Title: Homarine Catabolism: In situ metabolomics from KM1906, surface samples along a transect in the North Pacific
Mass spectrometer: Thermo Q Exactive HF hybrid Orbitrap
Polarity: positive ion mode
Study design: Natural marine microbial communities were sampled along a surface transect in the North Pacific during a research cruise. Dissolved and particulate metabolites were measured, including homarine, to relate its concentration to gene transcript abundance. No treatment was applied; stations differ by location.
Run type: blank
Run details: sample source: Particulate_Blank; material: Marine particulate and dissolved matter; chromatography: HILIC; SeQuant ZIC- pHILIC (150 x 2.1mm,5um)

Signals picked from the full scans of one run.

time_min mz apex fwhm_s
13.44 112.087 2.9e4 14
13.44 126.067 2.8e4 8
13.44 524.897 2.7e4 14
13.45 95.061 9.8e4 22
13.45 69.045 6.2e4 21
13.45 96.045 6.0e4 17
13.45 73.066 2.9e4 9
13.45 184.075 2.9e4 15
13.47 75.101 1.1e5 92
13.47 216.095 5.3e4 16
13.47 199.170 3.6e4 79
13.47 219.990 3.6e4 114
13.47 272.009 3.3e4 6
13.48 110.072 4.3e4 18
13.48 243.017 4.1e4 127
13.48 101.028 3.8e4 18
13.48 248.170 3.4e4 59
13.48 410.971 3.0e4 6
13.48 151.097 2.8e4 14
13.48 91.051 2.7e4 6
13.48 240.143 2.6e4 11
13.48 501.950 2.6e4 24
13.50 168.044 1.4e5 158
13.50 86.061 1.4e5 82
13.50 123.396 3.7e4 30
13.50 121.076 3.0e4 18
13.50 230.175 2.7e4 10
13.50 171.102 2.5e4 8
13.51 167.047 1.3e5 49
13.51 319.115 9.0e4 43
13.51 223.987 8.4e4 40
13.51 184.057 7.4e4 33
13.51 219.048 5.2e4 76
13.51 455.962 3.8e4 41
13.51 272.970 3.4e4 29
13.51 584.920 2.8e4 8
13.53 336.326 4.1e4 29
13.53 628.910 3.4e4 26
13.53 307.957 2.7e4 15
13.53 167.062 2.6e4 12
13.54 712.880 4.3e4 44
13.54 262.050 4.1e4 39
13.54 115.059 3.1e4 12
13.54 167.107 2.5e4 8
13.56 710.881 4.7e4 24
13.56 396.395 3.9e4 64
13.56 160.023 3.6e4 30
13.56 267.977 3.5e4 19
13.56 582.921 3.4e4 12
13.56 713.879 3.1e4 15
13.56 208.128 2.8e4 7
13.56 159.065 2.8e4 14
13.56 229.199 2.6e4 14
13.57 141.006 1.4e5 26
13.57 143.030 1.1e5 114
13.57 125.020 8.1e4 96
13.57 228.233 4.8e4 25
13.57 310.045 4.3e4 17
13.57 198.185 3.2e4 5
13.59 354.978 3.3e4 32
13.59 480.941 3.2e4 9
13.59 195.123 2.9e4 51
13.60 320.110 6.5e4 42
13.60 91.042 4.3e4 42
13.60 456.959 4.1e4 42
13.60 85.077 4.1e4 16
13.60 140.067 3.9e4 27
13.60 200.994 3.7e4 51
13.60 98.978 3.1e4 24
13.60 396.037 2.9e4 29
13.62 95.050 1.3e5 17
13.62 648.887 4.5e4 48
13.62 603.894 2.9e4 10
13.62 125.091 2.8e4 20
13.63 647.884 6.2e4 36
13.63 231.983 4.2e4 19
13.63 626.910 3.7e4 22
13.63 84.056 2.9e4 23
13.63 304.993 2.6e4 7
13.65 316.000 4.1e4 35
13.65 360.181 3.1e4 13
13.65 87.056 3.1e4 7
13.65 88.051 3.1e4 17
13.65 63.064 2.5e4 14
13.66 414.981 1.1e5 92
13.66 124.004 8.0e4 26
13.66 222.058 5.1e4 66
13.66 236.953 3.0e4 16
13.66 282.030 2.8e4 18
13.66 123.957 2.7e4 14
13.66 545.939 2.6e4 6
13.66 411.973 2.5e4 15
13.68 336.123 6.0e4 20
13.68 101.028 4.9e4 14
13.68 228.019 4.4e4 35
13.68 89.060 2.7e4 15
13.69 396.971 8.3e4 57
13.69 500.950 5.8e4 64
13.69 733.853 3.3e4 11
13.69 395.009 3.0e4 8
